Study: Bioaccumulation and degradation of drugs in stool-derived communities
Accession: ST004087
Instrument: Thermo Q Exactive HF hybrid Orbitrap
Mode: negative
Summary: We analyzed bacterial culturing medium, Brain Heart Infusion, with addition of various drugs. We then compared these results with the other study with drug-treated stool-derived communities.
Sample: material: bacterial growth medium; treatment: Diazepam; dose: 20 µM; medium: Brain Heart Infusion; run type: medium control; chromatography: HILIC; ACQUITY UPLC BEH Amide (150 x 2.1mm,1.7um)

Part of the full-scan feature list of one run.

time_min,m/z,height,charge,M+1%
2.22,407.113,4.2e5,-,-
2.22,162.829,3.9e5,-,-
2.22,227.032,3.8e5,-,-
2.22,352.128,3.6e5,-,-
2.22,465.194,3.4e5,-,-
2.22,285.076,3.1e5,-,-
2.22,132.867,2.9e5,-,-
2.22,308.102,2.6e5,-,-
2.22,268.088,2.4e5,-,-
2.22,340.125,2.0e5,-,-
2.22,269.037,1.9e5,-,-
2.22,241.083,1.8e5,-,-
2.22,414.180,1.8e5,-,-
2.22,162.851,1.8e5,-,-
2.22,231.044,1.7e5,-,-
2.22,66.284,1.7e5,-,-
2.22,157.862,1.7e5,-,-
2.22,74.535,1.7e5,-,-
2.22,83.530,1.7e5,-,-
2.22,504.223,1.6e5,-,-
2.22,241.119,1.5e5,-,-
2.22,74.536,1.4e5,-,-
2.22,162.878,1.0e6,-,-
2.22,155.865,9.9e5,-,-
2.22,417.218,8.4e5,1,25
2.22,687.421,8.3e5,1,49
2.22,453.195,8.1e5,-,-
2.22,557.332,6.4e5,-,-
2.22,338.167,5.2e5,-,-
2.22,651.326,4.6e5,-,-
2.22,230.153,4.3e5,-,-
2.22,183.015,4.0e5,-,-
2.22,482.299,3.9e5,-,-
2.22,255.035,3.7e5,-,-
2.22,174.946,3.4e5,-,-
2.22,455.191,3.4e5,-,-
2.22,164.875,3.4e5,-,-
2.22,185.165,3.4e5,-,-
2.22,274.141,3.0e5,-,-
2.22,264.099,2.8e5,-,-
2.22,219.008,2.6e5,-,-
2.22,319.094,2.5e5,-,-
2.22,285.146,2.2e5,-,-
2.22,593.308,2.2e5,-,-
2.22,83.529,1.8e5,-,-
2.22,359.146,1.6e5,-,-
2.22,551.284,1.6e5,-,-
2.23,290.139,8.4e5,-,-
2.23,326.115,6.3e5,-,-
2.23,372.144,5.5e5,-,-
2.23,136.891,5.3e5,-,-
2.23,327.135,5.2e5,-,-
2.23,328.113,3.5e5,-,-
2.23,261.055,3.3e5,-,-
2.23,135.894,2.4e5,-,-
2.23,292.136,2.3e5,-,-
2.23,374.141,2.2e5,-,-
2.23,154.868,2.2e5,-,-
2.23,300.076,2.0e5,-,-
2.23,270.146,2.0e5,-,-
2.23,144.969,1.7e5,-,-
2.24,332.125,5.9e5,-,-
2.24,70.945,5.8e5,-,-
2.24,142.972,5.2e5,-,-
2.24,140.975,5.2e5,-,-
2.24,368.102,5.2e5,-,-
2.24,72.942,3.9e5,-,-
2.24,87.972,3.6e5,-,-
2.24,195.976,3.2e5,-,-
2.24,193.979,3.0e5,-,-
2.24,82.971,1.2e6,-,-
2.24,329.127,1.2e6,1,19
2.24,279.099,3.2e5,-,-
2.24,370.099,2.3e5,-,-
2.24,139.998,1.7e5,-,-
2.24,89.969,1.6e5,-,-
2.25,251.059,5.2e5,-,-
2.25,373.177,4.3e5,-,-
2.25,265.083,2.4e5,-,-
2.25,193.090,1.7e5,-,-
2.26,160.805,1.4e6,-,-
2.26,200.067,9.3e5,-,-
2.26,328.094,7.9e5,-,-
2.26,221.024,7.6e5,-,-
2.26,238.041,6.5e5,-,-
2.26,170.056,5.0e5,-,-
2.26,164.797,4.3e5,-,-
2.26,330.167,3.4e5,-,-
2.26,254.067,3.4e5,-,-
2.26,152.002,3.3e5,-,-
2.26,290.104,3.1e5,-,-
2.26,217.083,3.0e5,-,-
2.26,134.943,1.7e5,-,-
2.26,364.185,1.7e5,-,-
2.26,443.288,1.7e5,-,-
2.26,146.045,1.6e5,-,-
2.26,229.083,1.5e5,-,-
2.26,285.157,1.5e5,-,-
2.26,199.072,1.5e5,-,-
2.27,252.057,1.5e6,-,-
2.27,117.018,1.5e6,-,-
2.27,182.031,1.5e6,-,-
2.27,369.178,1.4e6,-,-
2.27,245.114,1.4e6,-,-
2.27,207.836,1.3e6,-,-
2.27,205.839,1.2e6,-,-
2.27,259.816,1.1e6,-,-
2.27,366.180,9.1e5,-,-
2.27,231.098,7.8e5,-,-
2.27,527.192,7.3e5,-,-
2.27,300.157,6.7e5,-,-
2.27,362.185,6.5e5,-,-
2.27,370.154,6.4e5,-,-
2.27,442.231,6.2e5,-,-
2.27,167.001,6.2e5,-,-
2.27,488.262,5.4e5,-,-
2.27,257.114,5.2e5,-,-
2.27,316.151,4.9e5,-,-
2.27,423.181,4.8e5,-,-
2.27,334.177,4.4e5,-,-
2.27,239.044,4.1e5,-,-
2.27,322.117,4.1e5,-,-
2.27,462.246,4.0e5,-,-
2.27,425.193,3.8e5,-,-
2.27,483.246,3.7e5,-,-
2.27,495.205,3.7e5,-,-
2.27,309.109,3.6e5,-,-
2.27,125.872,3.5e5,-,-
2.27,212.056,3.5e5,-,-
2.27,491.215,3.4e5,-,-
2.27,183.082,3.3e5,-,-
2.27,112.040,3.0e5,-,-
2.27,449.181,3.0e5,-,-
2.27,245.078,2.9e5,-,-
2.27,247.039,2.6e5,-,-
2.27,355.163,2.5e5,-,-
2.27,360.178,2.4e5,-,-
2.27,256.059,2.4e5,-,-
2.27,479.264,2.1e5,-,-
2.27,451.178,2.1e5,-,-
2.27,301.141,2.1e5,-,-
2.27,200.092,1.6e5,-,-
2.27,105.018,1.6e5,-,-
2.27,149.071,1.4e5,-,-
2.27,421.204,9.9e5,-,-
2.27,350.948,5.5e5,-,-
2.27,215.067,5.2e5,-,-
2.27,466.231,4.8e5,-,-
2.27,357.214,4.8e5,-,-
2.27,457.163,4.6e5,-,-
2.27,239.059,4.1e5,-,-
2.27,352.182,3.6e5,-,-
2.27,252.112,2.9e5,-,-
2.27,368.177,2.6e5,-,-
2.27,337.173,2.2e5,-,-
2.27,192.066,2.1e5,-,-
2.28,68.995,7.4e5,-,-
2.28,95.807,4.9e5,-,-
2.28,95.809,3.8e5,-,-
2.28,415.202,2.8e5,-,-
2.28,204.079,2.3e5,-,-
2.28,115.039,1.9e5,-,-
2.29,467.191,1.4e6,1,19
2.29,406.118,1.4e6,-,-
2.29,445.129,1.3e6,-,-
2.29,238.004,1.1e6,-,-
2.29,279.012,1.0e6,-,-
2.29,344.135,8.8e5,-,-
2.29,184.072,8.1e5,-,-
2.29,407.173,6.7e5,-,-
2.29,379.163,6.3e5,-,-
2.29,241.038,6.0e5,-,-
2.29,120.927,5.9e5,-,-
2.29,165.068,5.6e5,-,-
2.29,360.977,5.6e5,-,-
2.29,551.320,5.4e5,1,53
2.29,490.079,5.1e5,-,-
2.29,316.140,5.1e5,-,-
2.29,249.088,4.9e5,-,-
2.29,210.077,4.0e5,-,-
2.29,116.050,3.5e5,-,-
2.29,208.114,3.5e5,-,-
2.29,196.072,3.0e5,-,-
2.29,236.104,2.8e5,-,-
2.29,216.135,2.3e5,-,-
2.29,417.226,1.2e6,1,20
2.29,405.927,3.9e5,-,-
2.29,451.068,3.7e5,-,-
2.29,310.002,2.4e5,-,-
2.29,62.008,2.2e5,-,-
2.29,163.482,2.2e5,-,-
2.29,321.966,2.0e5,-,-
2.29,62.009,2.0e5,-,-
2.29,489.889,1.7e5,-,-
2.29,72.008,1.4e5,-,-
2.30,291.146,1.4e6,1,17
2.30,397.246,7.3e5,1,28
2.30,499.917,6.8e5,-,-
2.30,242.078,4.8e5,-,-
2.30,454.967,4.0e5,-,-
2.30,257.162,3.9e5,-,-
2.30,238.131,3.8e5,-,-
2.30,288.084,3.6e5,-,-
2.30,303.167,3.6e5,-,-
2.30,342.178,2.2e5,-,-
2.30,543.190,1.9e5,-,-
2.30,501.916,1.7e5,-,-
2.31,431.230,5.8e5,1,24
2.31,333.122,5.3e5,-,-
2.31,410.170,4.2e5,-,-
2.31,337.152,4.1e5,-,-
2.31,583.879,3.5e5,-,-
2.31,211.062,2.4e5,-,-
2.31,300.135,2.3e5,-,-
2.31,257.068,1.8e5,-,-
2.31,363.179,1.1e6,-,-
2.31,409.184,6.3e5,1,16
2.31,370.815,3.0e5,-,-
2.31,288.851,2.2e5,-,-
2.31,454.776,2.2e5,-,-
2.31,375.060,1.9e5,-,-
2.31,153.032,1.9e5,-,-
2.31,372.812,1.9e5,-,-
2.31,384.154,1.8e5,-,-
2.31,718.688,1.6e5,-,-
2.32,299.138,1.6e6,-,-
2.32,261.124,1.5e6,1,16
2.32,464.805,1.3e6,1,6
2.32,291.099,1.1e6,1,17
2.32,548.767,8.0e5,-,-
2.32,247.112,7.8e5,-,-
2.32,381.972,7.7e5,-,-
2.32,298.010,6.5e5,-,-
2.32,425.204,5.6e5,1,24
2.32,465.933,5.2e5,-,-
2.32,632.728,4.7e5,-,-
2.32,550.765,3.7e5,-,-
2.32,549.895,3.5e5,-,-
2.32,214.919,2.8e5,-,-
2.32,634.727,2.8e5,-,-
2.32,282.156,2.5e5,-,-
2.32,633.856,2.4e5,-,-
2.32,439.220,2.2e5,-,-
2.32,716.690,2.1e5,-,-
2.32,345.086,2.1e5,-,-
2.32,279.084,1.8e5,-,-
2.32,538.738,1.7e5,-,-
2.32,383.970,1.4e5,-,-
2.32,377.112,1.4e5,-,-
2.32,144.045,1.4e5,-,-
2.32,551.893,1.4e5,-,-
2.33,200.067,4.9e5,-,-
2.33,170.057,3.8e5,-,-
2.33,224.115,2.8e5,-,-
2.33,131.084,2.1e5,-,-
2.33,197.066,9.5e5,1,8
2.33,243.062,5.7e5,1,9
2.33,429.218,4.3e5,1,18
2.33,176.092,2.6e5,-,-
2.33,211.082,1.9e5,-,-
2.34,318.158,1.1e6,-,-
2.34,293.151,6.8e5,1,19
2.34,332.165,4.7e5,1,13
2.34,364.163,3.4e5,-,-
2.34,468.148,2.6e5,-,-
2.34,196.947,2.4e5,-,-
2.34,141.066,1.8e5,-,-
2.34,233.104,1.6e5,-,-
2.34,456.774,1.4e5,-,-
2.35,311.102,9.9e5,1,15
2.35,310.151,7.8e5,-,-
2.35,333.178,6.2e5,-,-
2.35,287.173,4.6e5,-,-
2.35,389.194,2.1e5,-,-
2.35,395.063,1.5e5,-,-
2.35,498.203,1.5e5,-,-
2.35,379.209,1.5e5,-,-
2.36,237.099,3.2e5,-,-
2.36,344.219,1.5e6,1,19
2.36,357.214,5.3e5,-,-
2.36,210.125,4.8e5,-,-
2.36,185.045,3.8e5,-,-
2.36,228.137,2.1e5,-,-
2.36,323.149,1.5e5,-,-
2.36,172.097,1.4e5,-,-
2.36,232.119,1.4e5,-,-
2.37,265.989,1.3e6,-,-
2.37,229.083,8.7e5,1,9
2.37,210.088,6.3e5,-,-
2.37,360.131,5.3e5,-,-
2.37,172.061,3.8e5,-,-
2.37,491.194,3.6e5,-,-
2.37,267.986,3.5e5,-,-
2.37,194.012,3.1e5,-,-
2.37,362.175,3.0e5,-,-
2.37,180.899,2.9e5,-,-
2.37,334.178,2.8e5,-,-
2.37,385.246,2.4e5,-,-
2.37,94.994,2.1e5,-,-
2.37,317.021,2.0e5,-,-
2.37,263.117,1.9e5,-,-
2.37,94.980,1.7e5,-,-
2.37,136.076,1.7e5,-,-
2.37,346.162,1.7e5,-,-
2.37,123.056,1.7e5,-,-
2.37,424.122,1.7e5,-,-
2.37,461.241,1.6e5,-,-
2.37,477.283,1.6e5,-,-
2.37,140.985,1.6e5,-,-
2.37,218.103,1.5e5,-,-
2.37,687.421,1.3e5,-,-
2.37,171.077,1.3e5,-,-
2.38,527.247,1.4e6,1,25
2.38,113.024,1.3e6,-,-
2.38,266.088,1.0e6,-,-
2.38,256.059,9.7e5,-,-
2.38,254.067,8.1e5,1,15
2.38,197.012,7.4e5,-,-
2.38,143.034,6.7e5,-,-
2.38,336.170,6.4e5,-,-
2.38,201.088,6.1e5,-,-
2.38,406.105,5.1e5,1,21
2.38,366.046,5.0e5,-,-
2.38,361.107,4.9e5,-,-
2.38,348.160,4.8e5,-,-
2.38,448.230,4.8e5,1,17
2.38,364.188,4.6e5,1,24
2.38,360.099,4.5e5,-,-
2.38,350.172,4.5e5,1,24
2.38,480.257,4.5e5,-,-
2.38,401.241,4.4e5,-,-
2.38,61.987,4.2e5,-,-
2.38,377.193,4.0e5,-,-
2.38,128.071,3.9e5,-,-
2.38,275.089,3.7e5,-,-
2.38,272.125,3.6e5,-,-
2.38,220.082,3.4e5,-,-
2.38,284.071,3.4e5,-,-
2.38,537.304,3.3e5,-,-
2.38,258.056,3.1e5,-,-
2.38,274.023,2.8e5,-,-
2.38,356.138,2.6e5,-,-
2.38,352.164,2.6e5,-,-
2.38,235.072,2.6e5,-,-
2.38,399.189,2.5e5,-,-
2.38,615.315,2.4e5,-,-
2.38,149.045,2.3e5,-,-
2.38,454.267,2.2e5,-,-
2.38,289.141,2.1e5,-,-
2.38,242.052,2.1e5,-,-
2.38,429.272,2.0e5,-,-
2.38,286.141,2.0e5,-,-
2.38,389.183,2.0e5,-,-
2.38,243.146,1.9e5,-,-
2.38,492.256,1.9e5,-,-
2.38,245.096,1.9e5,-,-
2.38,240.099,1.7e5,-,-
2.38,338.167,1.6e5,-,-
2.38,183.041,1.6e5,-,-
2.38,206.057,1.5e5,-,-
2.38,409.165,1.5e5,-,-
2.38,275.010,1.5e5,-,-
2.38,441.272,1.5e5,-,-
2.38,359.979,1.4e5,-,-
2.38,551.284,8.0e5,1,31
2.38,296.099,7.9e5,-,-
2.38,68.995,7.9e5,-,-
2.38,545.283,7.2e5,1,19
2.38,189.040,6.2e5,-,-
2.38,364.128,5.7e5,1,15
2.38,819.427,4.9e5,1,52
2.38,354.126,4.0e5,-,-
2.38,371.230,3.5e5,-,-
2.38,501.304,3.2e5,-,-
2.38,313.114,3.1e5,-,-
2.38,231.098,2.0e5,-,-
2.38,174.077,1.8e5,-,-
2.38,211.072,1.7e5,-,-
2.38,413.241,1.5e5,-,-
2.39,174.040,1.2e6,-,-
2.39,117.018,9.8e5,-,-
2.39,356.183,8.6e5,1,12
2.39,279.135,8.4e5,1,18
2.39,201.124,5.6e5,-,-
2.39,387.150,4.9e5,-,-
2.39,399.164,4.2e5,-,-
2.39,324.193,4.0e5,-,-
2.39,453.235,3.4e5,-,-
2.39,298.177,2.5e5,-,-
2.39,395.167,2.5e5,-,-
2.39,525.305,1.5e5,-,-
2.39,334.076,1.4e5,-,-
2.39,452.215,1.3e5,-,-
2.40,241.094,5.5e5,-,-
2.40,146.938,4.2e5,-,-
2.40,393.200,3.9e5,-,-
2.40,367.154,2.8e5,-,-
2.40,283.069,2.7e5,-,-
2.40,514.325,2.0e5,-,-
2.40,264.055,1.4e5,-,-
